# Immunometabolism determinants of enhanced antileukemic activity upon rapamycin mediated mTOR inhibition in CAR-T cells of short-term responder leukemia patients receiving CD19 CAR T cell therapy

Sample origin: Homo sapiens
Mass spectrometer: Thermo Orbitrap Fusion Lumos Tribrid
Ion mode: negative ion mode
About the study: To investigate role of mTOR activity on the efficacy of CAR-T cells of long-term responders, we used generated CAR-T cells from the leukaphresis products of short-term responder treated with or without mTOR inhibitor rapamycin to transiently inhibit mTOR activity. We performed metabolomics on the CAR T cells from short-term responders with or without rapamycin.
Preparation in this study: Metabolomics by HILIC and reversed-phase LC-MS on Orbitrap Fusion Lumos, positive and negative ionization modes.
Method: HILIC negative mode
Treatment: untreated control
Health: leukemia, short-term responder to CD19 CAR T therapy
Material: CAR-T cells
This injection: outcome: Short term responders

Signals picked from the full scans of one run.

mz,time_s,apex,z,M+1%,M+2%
308.8871,831,7.9e4,-,-,-
210.9100,831,3.4e5,-,-,-
121.0295,831,2.0e5,-,-,-
292.9139,832,2.0e5,1,5,-
96.9761,833,1.1e5,-,-,-
119.0350,834,5.2e5,-,-,-
236.8704,834,4.1e4,-,-,-
121.0295,835,2.1e5,-,-,-
215.9600,836,3.6e5,1,5,-
93.0094,836,5.3e4,-,-,-
193.8948,836,4.2e4,-,-,-
121.0295,836,2.1e5,-,-,-
237.8712,836,6.6e4,-,-,-
129.0557,837,1.9e5,-,-,-
233.9785,837,1.7e5,-,-,-
240.8708,837,9.7e4,-,-,-
234.9758,837,3.7e5,1,7,-
101.0244,839,1.9e5,-,-,-
254.9591,840,2.4e5,-,-,-
230.9802,841,1.5e5,-,-,-
234.8722,841,5.5e4,-,-,-
115.0401,841,2.5e5,-,-,-
121.0295,842,2.2e5,-,-,-
94.9806,842,1.6e5,-,-,-
238.8701,843,7.7e4,-,-,-
96.9761,843,9.5e4,-,-,-
220.9960,845,6.1e4,-,-,-
96.9761,846,9.1e4,-,-,-
368.8996,846,7.4e4,-,-,-
101.0244,847,1.9e5,-,-,-
208.9210,847,6.7e4,-,-,-
101.0244,854,2.0e5,-,-,-
72.9931,855,1.1e5,-,-,-
121.0295,856,2.3e5,-,-,-
236.9713,857,1.4e5,-,-,-
133.0143,857,2.9e5,-,-,-
101.0244,857,1.9e5,-,-,-
72.9931,858,1.2e5,-,-,-
127.0013,858,1.1e5,-,-,-
244.9653,860,5.7e4,-,-,-
121.0295,861,2.3e5,-,-,-
155.0018,862,5.9e5,-,-,-
240.9696,862,1.7e5,1,7,57
133.0143,864,2.9e5,-,-,-
101.0244,866,2.2e5,-,-,-
129.0557,866,2.1e5,-,-,-
103.0401,866,9.4e4,-,-,-
133.0142,867,2.6e5,-,-,-
94.9807,867,1.4e5,-,-,-
132.8679,869,2.2e5,-,-,-
87.0088,869,1.8e5,-,-,-
127.0013,870,1.1e5,-,-,-
170.8333,870,5.7e4,-,-,-
96.9762,871,1.3e5,-,-,-
133.0143,872,2.4e5,-,-,-
96.9762,874,1.2e5,-,-,-
101.0244,874,2.1e5,-,-,-
133.0142,875,2.2e5,-,-,-
127.0013,877,1.2e5,-,-,-
132.8679,879,2.2e5,-,-,-
96.9762,880,1.2e5,-,-,-
101.0244,882,2.1e5,-,-,-
132.8678,883,2.3e5,-,-,-
101.0244,884,2.1e5,-,-,-
352.9280,884,5.6e4,-,-,-
374.9167,884,6.7e4,-,-,-
132.8678,885,2.5e5,-,-,-
96.9761,886,1.3e5,-,-,-
135.0452,887,4.5e4,-,-,-
390.9649,887,1.0e5,-,-,-
374.9922,887,7.8e4,-,-,-
311.1688,889,1.8e5,-,-,-
136.8629,889,7.5e4,-,-,-
132.8678,890,2.8e5,-,-,-
134.8653,890,1.9e5,-,-,-
96.9762,890,1.3e5,-,-,-
223.0200,890,7.4e4,-,-,-
202.9874,890,5.2e4,-,-,-
109.0408,890,4.9e4,-,-,-
218.0064,891,1.9e5,-,-,-
325.1845,891,1.8e5,-,-,-
276.9404,891,1.4e5,-,-,-
284.2677,891,1.2e5,-,-,-
339.2001,891,8.9e4,-,-,-
113.0244,891,5.8e4,-,-,-
381.0093,891,5.7e4,-,-,-
121.0295,892,2.6e5,-,-,-
159.0663,892,4.6e4,-,-,-
127.0401,893,4.3e4,-,-,-
113.9890,893,5.8e4,-,-,-
236.1054,895,5.9e4,-,-,-
101.0244,895,2.2e5,-,-,-
268.9421,896,4.3e5,-,-,-
171.1027,896,1.5e5,-,-,-
314.9787,896,1.1e5,-,-,-
256.2364,896,7.5e4,-,-,-
221.1547,896,5.5e4,-,-,-
294.1793,896,5.3e4,-,-,-
269.2122,896,4.8e4,-,-,-
213.1496,896,4.2e4,-,-,-
